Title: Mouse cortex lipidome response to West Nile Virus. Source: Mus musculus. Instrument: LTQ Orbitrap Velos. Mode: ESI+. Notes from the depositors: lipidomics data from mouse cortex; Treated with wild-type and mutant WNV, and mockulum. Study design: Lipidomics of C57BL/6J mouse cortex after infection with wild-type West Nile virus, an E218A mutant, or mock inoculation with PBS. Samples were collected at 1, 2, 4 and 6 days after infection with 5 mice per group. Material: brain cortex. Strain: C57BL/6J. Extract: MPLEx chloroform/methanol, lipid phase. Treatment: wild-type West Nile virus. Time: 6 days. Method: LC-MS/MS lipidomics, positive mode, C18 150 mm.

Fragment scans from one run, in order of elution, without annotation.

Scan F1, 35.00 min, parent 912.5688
509.2026,"1000"; 510.2054,"997"; 527.2123,"478"; 528.2159,"475"; 385.2726,"158"; 176.9916,"96"; 124.9372,"93"; 373.2099,"65"; 584.2430,"61"; 374.2138,"58"; 583.2406,"49"; 198.9733,"41"; 562.2612,"37"; 825.4418,"37"; 142.9478,"30"; 184.0725,"26"; 838.4315,"25"

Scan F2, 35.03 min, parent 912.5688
912.5682,"1000"; 509.2524,"506"; 510.2180,"312"; 385.2665,"177"; 511.2749,"44"; 825.5963,"22"; 867.6194,"19"; 894.6682,"17"; 528.2815,"14"; 893.5480,"12"; 527.2620,"12"; 561.3997,"8"; 849.5518,"6"; 562.4219,"5"

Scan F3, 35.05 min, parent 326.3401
326.3406,"1000"; 233.0358,"6"

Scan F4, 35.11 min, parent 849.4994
831.5670,"1000"; 385.2615,"373"; 664.4402,"138"; 465.3272,"125"; 775.5641,"105"; 639.6129,"103"; 789.5051,"99"; 311.2351,"93"; 790.5524,"81"; 708.6852,"78"; 757.6245,"76"; 762.7550,"70"; 603.6136,"65"; 806.7571,"62"; 751.6729,"59"; 793.7382,"57"; 539.1907,"56"; 387.3493,"52"; 463.2580,"50"; 813.6827,"48"; 629.0845,"48"; 621.5771,"45"

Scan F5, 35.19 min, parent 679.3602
661.3016,"1000"; 656.6257,"315"; 553.3062,"183"; 473.6622,"182"; 538.3854,"162"; 595.5949,"145"; 228.0837,"141"; 594.1364,"126"; 335.8059,"125"; 438.0724,"120"; 642.6165,"118"; 661.9716,"116"; 368.3151,"110"; 159.0537,"100"; 413.2241,"82"; 234.2508,"81"; 183.9181,"79"; 607.8091,"79"; 342.2250,"77"; 527.3662,"76"; 343.1871,"69"; 567.5720,"66"

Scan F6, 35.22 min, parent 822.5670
184.0727,"1000"; 639.4938,"319"; 681.5035,"127"; 146.9817,"55"; 763.4913,"45"; 698.5109,"41"; 341.3051,"31"; 431.2464,"28"; 104.1062,"27"; 185.0773,"26"; 663.4946,"25"; 390.2754,"24"; 445.7755,"20"; 671.3792,"16"; 449.3377,"16"; 93.0703,"16"; 723.6127,"16"; 724.5498,"15"; 619.2188,"15"; 253.1542,"15"; 95.0851,"15"; 134.9636,"15"

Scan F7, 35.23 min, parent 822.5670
763.5862,"1000"; 804.6449,"860"; 681.6307,"406"; 786.5552,"381"; 184.0302,"151"; 764.5928,"125"; 779.6224,"124"; 699.6240,"122"; 663.5629,"91"; 604.4347,"84"; 698.5718,"83"; 554.1297,"74"; 724.6029,"73"; 637.5031,"67"; 805.6926,"63"; 639.5818,"63"; 790.6382,"60"; 360.1794,"53"; 431.3969,"51"; 762.7589,"48"; 735.4634,"46"; 761.5809,"45"

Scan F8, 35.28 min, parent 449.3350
431.4401,"1000"; 432.3631,"233"; 404.3295,"186"; 413.4477,"176"; 388.9977,"174"; 405.6686,"145"; 433.1616,"138"; 440.3677,"129"; 407.1602,"105"; 282.2665,"102"; 364.8774,"100"; 309.1776,"93"; 391.2858,"83"; 393.2017,"71"; 295.3492,"65"; 356.3334,"63"; 371.3138,"60"; 161.1494,"58"; 109.0069,"58"; 195.0234,"57"; 390.1146,"56"; 227.0108,"52"

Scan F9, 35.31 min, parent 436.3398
98.9839,"1000"; 171.1484,"441"; 154.1221,"290"; 149.0226,"277"; 172.1523,"242"; 155.1252,"186"; 109.1004,"94"; 210.9501,"83"; 432.0899,"58"; 349.8388,"58"; 227.2836,"55"; 176.2047,"51"; 138.0289,"48"; 357.9449,"45"

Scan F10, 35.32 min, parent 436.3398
391.2487,"1000"; 419.3538,"111"; 322.9959,"81"; 323.9922,"64"; 171.0413,"39"; 172.1232,"33"; 324.9041,"29"; 155.0722,"27"; 390.2487,"25"; 394.4842,"20"; 404.4186,"18"; 296.2841,"18"; 350.9589,"17"; 373.2338,"15"; 154.1900,"14"; 211.0444,"13"; 378.2902,"13"; 376.4130,"12"; 345.3051,"11"; 263.2921,"10"

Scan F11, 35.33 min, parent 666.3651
621.3087,"1000"; 509.1841,"425"; 565.2462,"127"; 622.3124,"114"; 335.1760,"107"; 279.1138,"95"; 453.1211,"94"; 271.2050,"78"; 433.1525,"62"; 223.0512,"46"; 510.1859,"35"; 215.1424,"31"; 213.1631,"14"; 243.1733,"14"; 566.2501,"12"; 377.0904,"11"; 159.0799,"11"

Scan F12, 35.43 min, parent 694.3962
551.6064,"1000"; 676.5766,"764"; 637.3527,"761"; 621.5069,"586"; 638.5621,"475"; 579.6188,"412"; 658.4390,"185"; 408.8791,"151"; 468.3725,"142"; 649.6727,"141"; 451.4855,"118"; 677.5280,"111"; 674.9457,"108"; 572.4990,"102"; 322.1651,"102"; 609.1041,"96"; 640.0480,"93"; 475.4841,"92"; 634.8773,"86"; 354.1495,"86"; 589.4203,"84"; 353.3238,"82"

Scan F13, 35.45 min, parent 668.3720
623.3145,"1000"; 511.1899,"272"; 510.1871,"156"; 622.3123,"120"; 567.2531,"106"; 336.1794,"53"; 455.1262,"50"; 279.1139,"46"; 280.1168,"42"; 454.1259,"41"; 434.1558,"38"; 435.1579,"37"; 337.1813,"33"; 566.2471,"31"; 272.2080,"28"; 271.2042,"25"; 224.0548,"25"; 335.1753,"23"; 281.1198,"19"; 223.0511,"19"; 509.1841,"18"; 273.2125,"16"

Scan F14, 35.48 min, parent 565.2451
509.2030,"1000"; 335.1466,"193"; 271.1751,"109"; 565.2513,"93"; 453.1171,"72"; 279.0903,"60"; 215.1059,"42"; 241.1550,"38"; 377.1445,"15"; 243.1453,"13"; 223.0949,"13"; 159.0715,"11"

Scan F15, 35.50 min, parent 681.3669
621.3448,"1000"; 622.3042,"843"; 341.2994,"362"; 663.1094,"314"; 583.5656,"160"; 637.6633,"148"; 625.3851,"127"; 533.4824,"120"; 561.5359,"94"; 397.2163,"88"; 535.6658,"85"; 425.4412,"74"; 635.5777,"72"; 601.3102,"70"; 465.4357,"63"; 636.4661,"57"; 247.1479,"57"; 664.1183,"52"; 441.3184,"51"; 355.1870,"50"; 661.4586,"50"; 392.7671,"49"

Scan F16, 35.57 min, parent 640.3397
623.4292,"1000"; 584.3180,"163"; 433.0036,"91"; 387.3175,"61"; 434.1222,"52"; 394.4402,"36"; 332.0412,"32"; 372.4613,"31"; 624.1936,"24"; 583.3588,"21"; 171.1046,"20"; 352.3230,"20"; 622.5332,"17"; 378.1906,"17"; 559.4551,"15"; 294.2075,"13"; 393.4476,"12"

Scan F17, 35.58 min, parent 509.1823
453.1199,"1000"; 223.0123,"125"; 279.0721,"82"; 397.0446,"49"; 453.7708,"41"; 297.0455,"15"; 241.0447,"11"

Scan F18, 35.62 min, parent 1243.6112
622.3933,"1000"; 623.4953,"550"; 621.4750,"243"; 1225.8623,"118"; 607.4564,"73"; 510.1053,"65"; 849.4832,"38"; 565.2626,"35"; 509.3022,"33"; 335.2478,"25"

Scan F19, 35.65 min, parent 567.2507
511.2683,"1000"; 510.3357,"373"; 379.1852,"88"; 455.1252,"82"; 272.2195,"68"; 378.0807,"67"; 337.2625,"63"; 215.1163,"54"; 335.1854,"49"; 273.2802,"45"; 377.1126,"45"; 549.5056,"40"; 336.1440,"40"; 539.5396,"39"; 271.2238,"38"; 245.0963,"37"; 296.0953,"37"; 242.2953,"28"; 399.0819,"25"; 454.2586,"25"; 353.0850,"24"; 297.0120,"21"

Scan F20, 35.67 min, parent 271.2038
215.1863,"1000"; 159.1725,"569"; 213.2621,"124"; 197.2145,"38"

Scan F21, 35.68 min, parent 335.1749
279.0663,"1000"; 271.1449,"353"; 243.1410,"335"; 222.9642,"307"; 277.2100,"101"; 215.1668,"87"; 213.1163,"77"; 281.0622,"68"; 269.2661,"37"; 283.1492,"29"; 205.0335,"28"; 305.0721,"26"; 255.2354,"26"; 249.1541,"23"; 265.0974,"16"; 307.2313,"16"; 193.0663,"14"; 261.0352,"14"; 253.2663,"13"; 231.1711,"12"; 196.9984,"11"; 317.0979,"10"

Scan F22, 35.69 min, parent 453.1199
397.0222,"1000"; 223.0022,"262"; 279.0613,"90"; 240.9906,"30"; 297.1388,"17"

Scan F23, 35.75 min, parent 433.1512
377.0754,"1000"; 321.0764,"263"; 279.1144,"261"; 245.0235,"131"; 215.1472,"84"; 223.0516,"56"; 159.0936,"40"; 335.3262,"32"; 205.0605,"25"; 378.1725,"18"; 193.1220,"16"; 227.0652,"12"; 225.2341,"10"

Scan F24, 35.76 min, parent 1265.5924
644.3371,"1000"; 645.3151,"671"; 643.3804,"404"; 646.2838,"39"; 1162.8160,"19"; 1164.9513,"19"; 1244.9999,"14"

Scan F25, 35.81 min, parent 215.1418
159.1788,"1000"; 187.0858,"257"; 197.2195,"228"; 154.9675,"88"; 128.0479,"52"; 141.0730,"43"; 145.1522,"34"

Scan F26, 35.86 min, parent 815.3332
717.5597,"1000"; 797.6967,"883"; 692.5869,"807"; 194.9821,"774"; 307.1082,"580"; 549.9237,"571"; 645.3907,"529"; 531.4861,"528"; 465.3130,"504"; 784.9415,"429"; 630.3427,"386"; 721.6649,"148"; 538.0424,"126"; 307.8553,"72"

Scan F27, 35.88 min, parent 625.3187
625.3204,"1000"; 436.1612,"171"; 437.1640,"109"; 435.1582,"96"; 148.1197,"27"; 434.1570,"27"; 147.1163,"25"; 247.0016,"22"; 380.0976,"21"; 379.0957,"18"; 246.0001,"10"; 323.0317,"9"; 190.1667,"9"; 381.1009,"9"; 569.2540,"9"; 149.1229,"9"; 244.9971,"8"; 248.0053,"8"; 297.1134,"7"; 298.1168,"7"; 513.1939,"6"; 324.0363,"6"

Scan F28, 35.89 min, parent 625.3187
436.2414,"1000"; 569.3013,"721"; 434.1891,"491"; 513.2353,"406"; 437.3013,"392"; 623.7319,"331"; 568.1810,"320"; 353.3749,"313"; 455.0525,"210"; 583.9043,"194"; 435.3640,"194"; 509.1973,"185"; 285.1708,"178"; 380.2295,"157"; 257.2744,"132"; 336.2906,"122"; 352.1990,"113"; 241.9388,"106"; 146.9465,"96"; 566.8900,"95"; 390.2706,"86"; 456.3004,"84"

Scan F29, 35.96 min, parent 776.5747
758.6633,"1000"; 643.3623,"139"; 635.5640,"105"; 733.7712,"99"; 743.5375,"95"; 608.2675,"72"; 184.1653,"58"; 678.4061,"39"; 644.3444,"29"

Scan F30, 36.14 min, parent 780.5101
780.5189,"1000"; 721.4493,"997"; 639.5727,"587"; 762.5966,"502"; 184.0582,"234"; 737.3947,"156"; 496.3023,"77"; 518.4716,"74"; 693.4198,"72"; 501.5110,"57"; 696.5938,"55"; 257.1785,"51"; 736.4552,"51"; 703.6000,"51"; 748.3387,"48"; 682.6143,"47"; 705.6063,"46"; 720.7883,"46"; 505.4691,"45"; 487.3291,"43"; 562.1790,"42"; 744.8807,"41"

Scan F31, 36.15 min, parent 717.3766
219.1733,"1000"; 217.1572,"132"; 184.0733,"113"; 163.1122,"95"; 128.9541,"73"; 161.0955,"66"; 97.0762,"63"; 461.1996,"59"; 278.3163,"56"; 543.6412,"52"; 91.9248,"52"; 393.3942,"51"; 123.1344,"51"; 92.8641,"51"; 492.9841,"46"; 624.7206,"45"; 649.3115,"45"; 574.6212,"45"; 522.2671,"44"; 227.9286,"43"; 191.2230,"43"; 106.0148,"42"

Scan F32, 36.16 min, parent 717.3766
699.5289,"1000"; 401.4019,"914"; 674.9438,"820"; 644.2456,"733"; 698.6543,"656"; 671.5365,"588"; 618.2018,"526"; 405.4041,"519"; 614.7118,"516"; 594.5195,"502"; 705.6453,"493"; 531.4503,"459"; 432.3485,"379"; 616.0124,"339"; 619.7279,"318"; 441.3481,"313"; 532.6115,"308"; 206.0489,"300"; 620.4683,"292"; 343.1879,"262"; 318.0035,"261"; 592.2881,"258"

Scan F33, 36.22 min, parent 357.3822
315.1063,"1000"; 301.3145,"734"; 297.1143,"699"; 245.1156,"624"; 312.2969,"547"; 269.2940,"460"; 339.1791,"444"; 340.3081,"416"; 133.0165,"317"; 341.1080,"261"; 239.2230,"219"; 225.1245,"174"; 121.0959,"147"; 314.3745,"121"

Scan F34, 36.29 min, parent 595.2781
539.1893,"1000"; 523.4650,"839"; 577.5275,"582"; 576.5307,"563"; 433.3248,"395"; 549.5561,"392"; 531.6943,"383"; 578.4061,"321"; 516.4602,"301"; 435.2538,"289"; 541.6660,"240"; 363.1888,"235"; 509.9521,"217"; 473.6669,"200"; 538.3698,"200"; 551.2657,"200"; 450.3871,"194"; 461.3579,"184"; 534.7136,"165"; 425.3835,"161"; 436.4475,"159"; 364.1891,"139"

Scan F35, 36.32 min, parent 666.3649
621.3087,"1000"; 509.1840,"409"; 565.2462,"120"; 335.1758,"97"; 279.1136,"96"; 453.1212,"88"; 271.2050,"72"; 433.1523,"56"; 223.0511,"47"; 215.1423,"33"; 213.1629,"16"; 243.1734,"12"; 241.1941,"10"

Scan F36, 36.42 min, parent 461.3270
444.3128,"1000"; 443.3464,"677"; 322.2977,"332"; 378.2653,"236"; 445.2936,"74"; 208.0253,"72"; 360.2722,"66"; 206.0185,"45"; 408.4237,"24"; 323.3036,"21"; 170.0513,"17"; 266.2581,"17"; 179.1078,"16"; 379.2294,"15"; 220.1052,"10"

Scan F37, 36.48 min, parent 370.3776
352.3406,"1000"; 325.2496,"798"; 328.0916,"667"; 310.3307,"560"; 353.2595,"381"; 314.2931,"204"; 282.0936,"196"; 281.1040,"179"; 324.1837,"122"; 311.2229,"120"; 211.0531,"114"; 312.1426,"98"; 307.3416,"98"; 306.1078,"83"; 299.3328,"73"; 238.1191,"73"; 259.0002,"64"; 258.1158,"60"; 210.0776,"60"; 187.0629,"56"; 149.0146,"50"; 147.0058,"49"

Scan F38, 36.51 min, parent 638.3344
582.2446,"1000"; 526.1842,"335"; 581.2470,"97"; 393.0860,"85"; 525.1791,"79"; 394.0902,"78"; 472.7693,"42"; 427.2731,"42"; 585.5258,"41"; 356.1502,"38"; 241.2753,"36"; 116.0123,"35"; 304.7526,"35"; 111.1396,"34"; 217.7515,"31"

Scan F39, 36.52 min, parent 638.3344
582.2930,"1000"; 581.2817,"160"; 583.1466,"42"; 359.0573,"32"; 595.5916,"26"; 593.6018,"25"; 579.0441,"20"; 565.6554,"20"; 316.9960,"19"; 405.0756,"17"; 526.3433,"17"; 566.7147,"16"; 354.1985,"11"; 184.1815,"10"; 529.2343,"10"

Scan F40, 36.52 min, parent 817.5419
219.1736,"1000"; 163.1114,"216"; 184.0728,"195"; 341.3029,"43"; 342.3110,"37"; 142.0257,"32"; 203.1404,"25"; 107.0475,"25"; 242.8199,"24"; 719.4832,"23"; 561.2388,"22"; 488.0080,"20"; 550.6122,"20"; 320.8123,"18"; 194.2149,"18"; 97.1107,"17"

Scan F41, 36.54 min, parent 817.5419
632.2578,"1000"; 576.3623,"541"; 799.5602,"246"; 688.5048,"228"; 219.0993,"75"; 676.5840,"70"; 785.7327,"56"; 633.1630,"53"; 687.5626,"49"; 800.4509,"35"; 774.4281,"33"; 781.6715,"28"; 506.1954,"28"; 725.9736,"27"; 757.4774,"26"; 719.6718,"24"; 658.6749,"23"; 496.3865,"21"; 694.7173,"19"; 497.5735,"18"; 640.2869,"18"; 603.4678,"17"

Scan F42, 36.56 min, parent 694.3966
353.3466,"1000"; 677.5858,"943"; 675.5989,"709"; 638.7097,"544"; 361.0217,"480"; 634.5798,"432"; 571.0715,"394"; 339.2455,"375"; 637.5594,"369"; 635.3043,"361"; 681.2438,"349"; 608.9188,"296"; 664.6318,"276"; 507.4535,"257"; 595.7826,"228"; 633.6392,"218"; 569.1813,"216"; 650.8904,"195"; 648.4982,"171"; 354.3431,"161"; 562.5450,"153"; 321.1281,"145"

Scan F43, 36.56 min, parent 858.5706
184.0727,"1000"; 207.9974,"593"; 120.9658,"259"; 673.5142,"81"; 110.0210,"51"; 771.4704,"45"; 124.9994,"42"; 95.0853,"34"; 104.1058,"25"; 91.0544,"23"; 93.0690,"23"; 145.1028,"21"; 131.0850,"19"; 98.9844,"18"; 206.9881,"17"; 714.4936,"16"; 216.9563,"16"; 596.3043,"15"; 414.1150,"13"

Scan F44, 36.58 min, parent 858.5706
673.5691,"1000"; 771.4663,"461"; 840.5754,"405"; 858.5726,"235"; 651.5960,"165"; 815.4386,"121"; 207.9661,"104"; 760.6713,"96"; 184.0360,"83"; 662.4766,"80"; 822.7013,"78"; 691.6578,"60"; 402.3149,"54"; 574.4319,"41"; 800.9128,"41"; 841.5220,"39"; 773.5934,"36"; 500.4024,"35"; 648.5675,"29"; 782.4420,"28"; 798.6936,"27"; 799.5739,"23"

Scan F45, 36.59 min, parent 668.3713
623.3141,"1000"; 511.1895,"276"; 510.1864,"178"; 622.3125,"124"; 567.2531,"93"; 280.1165,"59"; 454.1240,"58"; 455.1273,"55"; 279.1132,"55"; 336.1787,"46"; 434.1556,"45"; 272.2079,"43"; 566.2494,"40"; 337.1817,"38"; 435.1599,"34"; 223.0507,"32"; 509.1847,"29"; 224.0542,"28"; 335.1753,"27"; 271.2045,"25"; 281.1196,"25"; 273.2110,"20"

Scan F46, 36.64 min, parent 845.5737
219.1733,"1000"; 184.0727,"338"; 163.1114,"212"; 721.4976,"168"; 662.4785,"114"; 704.4892,"73"; 412.0782,"49"; 160.1722,"42"; 523.1959,"40"; 837.3033,"36"; 322.8461,"35"; 510.2531,"34"; 557.9562,"34"

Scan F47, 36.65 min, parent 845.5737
576.3385,"1000"; 786.3573,"748"; 632.2854,"693"; 827.5585,"502"; 802.4637,"424"; 817.6368,"282"; 721.6451,"277"; 660.6741,"195"; 799.5377,"146"; 219.0766,"141"; 813.9033,"95"; 688.3457,"72"; 809.6168,"69"; 704.5536,"68"; 538.2731,"67"; 627.5463,"57"; 561.1981,"56"; 686.5161,"55"; 796.3334,"51"; 507.3784,"51"; 787.1969,"51"; 673.5443,"49"

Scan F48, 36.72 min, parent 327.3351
250.9558,"1000"; 309.2053,"225"; 299.2567,"65"; 247.3091,"60"; 253.1438,"53"; 310.3452,"53"; 175.0256,"51"; 227.1769,"48"; 231.2857,"45"; 271.2644,"44"; 267.7049,"40"; 244.8561,"38"; 123.0921,"38"; 265.1938,"36"; 215.1147,"35"; 137.0493,"33"; 296.7135,"32"; 255.1909,"30"; 297.9727,"26"; 109.0673,"24"; 239.0763,"24"; 139.0236,"20"

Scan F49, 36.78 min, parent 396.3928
223.0447,"1000"; 310.9827,"779"; 379.1830,"691"; 325.8187,"553"; 205.0678,"500"; 337.9642,"256"; 150.0254,"202"; 332.1638,"199"; 250.1829,"190"; 393.2688,"176"; 233.0551,"168"; 204.0772,"164"; 264.1898,"154"; 240.9955,"141"; 380.1045,"130"; 97.1166,"129"; 155.0108,"123"; 180.0407,"117"; 228.1654,"114"; 308.2632,"105"; 128.9792,"105"; 378.3768,"92"

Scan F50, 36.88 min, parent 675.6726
602.7907,"1000"; 599.3625,"979"; 657.5984,"883"; 448.3667,"837"; 524.3722,"796"; 617.5389,"779"; 383.2003,"683"; 615.6186,"669"; 223.1763,"498"; 355.1855,"468"; 619.2524,"451"; 293.0984,"440"; 639.3684,"431"; 492.6757,"412"; 534.4083,"408"; 265.2866,"393"; 631.7089,"361"; 650.4543,"342"; 542.8929,"323"; 285.1361,"305"; 632.4766,"266"; 179.9863,"262"

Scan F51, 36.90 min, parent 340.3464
323.2912,"1000"; 305.2843,"485"; 322.2733,"47"; 304.2884,"40"; 270.2428,"32"; 303.3359,"30"; 256.2663,"27"; 255.2148,"26"; 199.1559,"26"; 227.1018,"25"; 284.2786,"24"; 242.1673,"23"; 228.1810,"20"; 283.2417,"19"; 185.1932,"18"; 249.2363,"16"; 200.2183,"15"; 214.1902,"15"; 213.1026,"15"; 241.2168,"14"; 298.1702,"13"; 269.2405,"13"

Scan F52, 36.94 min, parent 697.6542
599.5930,"1000"; 655.0856,"145"; 469.2659,"104"; 637.4627,"104"; 577.5066,"81"; 680.6005,"80"; 385.3889,"71"; 497.1162,"67"; 638.5446,"64"; 523.3663,"64"; 573.4645,"56"; 668.3937,"50"; 603.6382,"49"; 679.4293,"44"; 567.9151,"43"; 688.4383,"38"; 610.2212,"38"; 181.0605,"37"; 365.1792,"36"; 286.1839,"28"; 591.0492,"28"; 243.0145,"27"

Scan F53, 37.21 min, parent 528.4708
511.3908,"1000"; 483.5443,"715"; 528.4761,"715"; 470.4228,"451"; 465.4488,"351"; 510.4514,"324"; 367.1629,"293"; 520.1906,"149"; 423.4392,"145"; 437.5197,"142"; 451.4007,"140"; 467.3875,"138"; 381.3255,"138"; 395.4191,"123"; 443.1076,"114"; 311.3754,"109"; 472.8773,"94"; 468.4411,"92"; 447.4948,"90"; 456.3913,"84"; 426.2307,"82"; 170.9796,"77"

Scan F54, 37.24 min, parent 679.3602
661.6417,"1000"; 548.5093,"556"; 623.6017,"519"; 329.2408,"488"; 662.8821,"462"; 646.7571,"394"; 478.2824,"389"; 397.3054,"345"; 184.0142,"309"; 654.2788,"256"; 535.5300,"245"; 413.2582,"236"; 604.5177,"233"; 575.5447,"180"; 170.1770,"161"; 476.5644,"123"; 643.6633,"102"; 591.5099,"97"

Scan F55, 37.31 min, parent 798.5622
739.5715,"1000"; 780.6028,"266"; 183.9719,"236"; 657.6376,"157"; 755.7017,"95"; 615.9311,"37"; 576.5626,"35"; 615.3091,"33"; 781.7170,"32"; 639.6296,"28"; 740.6346,"26"; 762.3453,"23"; 789.6547,"22"; 675.5447,"22"; 589.5100,"21"; 700.7408,"21"; 684.5314,"20"; 530.1777,"19"; 496.6049,"19"; 516.5250,"19"; 643.7277,"17"; 378.1797,"16"

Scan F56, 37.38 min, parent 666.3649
621.3088,"1000"; 509.1839,"400"; 565.2459,"121"; 335.1757,"106"; 279.1136,"97"; 453.1210,"81"; 271.2048,"76"; 433.1522,"63"; 223.0511,"44"; 215.1422,"29"; 213.1632,"14"; 243.1735,"12"; 241.1941,"11"; 159.0802,"11"

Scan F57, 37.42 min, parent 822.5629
184.0727,"1000"; 386.1671,"243"; 219.1734,"195"; 370.1713,"101"; 152.0061,"90"; 201.0874,"75"; 681.4990,"72"; 639.4898,"71"; 124.9992,"61"; 604.3354,"53"; 241.1557,"50"; 257.1508,"43"; 341.3035,"41"; 663.4899,"32"; 104.1064,"25"; 588.3480,"20"; 330.1041,"20"; 143.0849,"19"; 119.0849,"18"; 294.3124,"18"; 185.0766,"17"; 109.1021,"16"

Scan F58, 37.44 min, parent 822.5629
822.5598,"1000"; 804.6458,"965"; 604.3221,"759"; 766.5454,"512"; 681.5544,"476"; 779.6906,"268"; 386.2325,"258"; 699.6857,"204"; 763.5135,"204"; 370.2019,"202"; 588.4231,"132"; 724.4288,"130"; 183.9694,"118"; 786.6191,"81"; 431.3441,"65"; 392.2734,"59"; 663.5778,"57"; 548.1613,"56"; 764.6036,"52"; 779.0503,"44"; 201.0695,"44"; 568.3009,"42"

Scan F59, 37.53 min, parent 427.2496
269.1231,"1000"; 329.1011,"904"; 261.0324,"701"; 247.0116,"600"; 427.2457,"596"; 178.9326,"475"; 287.1314,"223"; 129.0411,"112"; 263.0154,"59"; 409.3608,"50"; 345.1287,"49"; 343.2204,"48"; 194.9727,"44"; 411.2601,"44"; 164.9250,"34"; 410.3591,"33"; 277.0775,"33"; 141.0633,"29"; 111.0362,"28"; 347.1891,"28"; 279.1209,"27"; 382.4526,"21"

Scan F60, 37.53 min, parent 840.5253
184.0726,"1000"; 341.3035,"458"; 207.9972,"323"; 142.0261,"89"; 633.5778,"87"; 465.3534,"73"; 655.5639,"71"; 185.0757,"59"; 120.9658,"56"; 699.5121,"49"; 511.2090,"42"; 95.0851,"42"; 145.1007,"39"; 109.1008,"38"; 131.0850,"38"; 124.9983,"35"; 107.0486,"35"; 133.1007,"34"; 117.0692,"32"; 107.0852,"32"; 121.1001,"30"; 93.0694,"30"

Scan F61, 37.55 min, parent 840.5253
822.6775,"1000"; 620.5175,"372"; 699.6467,"261"; 742.7209,"196"; 655.6368,"147"; 804.6422,"142"; 681.4572,"134"; 341.3947,"127"; 753.6699,"116"; 498.4051,"111"; 797.6379,"110"; 606.4993,"82"; 660.4536,"79"; 465.5018,"71"; 184.1019,"65"; 633.6949,"63"; 781.5458,"62"; 207.9798,"62"; 482.3492,"60"; 622.5452,"58"; 755.4536,"55"; 588.2933,"52"

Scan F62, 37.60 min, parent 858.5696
207.9973,"1000"; 673.5142,"342"; 184.0726,"282"; 120.9657,"186"; 760.4260,"180"; 651.5316,"149"; 509.2024,"144"; 771.4854,"50"; 531.1877,"47"; 675.4443,"37"; 110.0210,"36"; 475.1611,"25"; 800.4796,"18"; 731.0333,"17"; 243.0681,"14"; 123.9617,"14"; 126.1248,"14"; 343.3368,"14"; 516.7041,"14"; 565.7917,"12"; 300.7325,"12"

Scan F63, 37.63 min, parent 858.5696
673.6583,"1000"; 771.6234,"677"; 509.2346,"512"; 760.5470,"396"; 799.5649,"305"; 651.6657,"204"; 840.7102,"137"; 800.5795,"121"; 718.6786,"75"; 208.0456,"75"; 549.2624,"71"; 761.4626,"60"; 531.3022,"59"; 691.7258,"58"; 402.4402,"42"; 510.5182,"36"; 675.6812,"34"; 719.5143,"34"; 394.1876,"30"; 487.5086,"30"; 738.4597,"27"; 772.6326,"26"
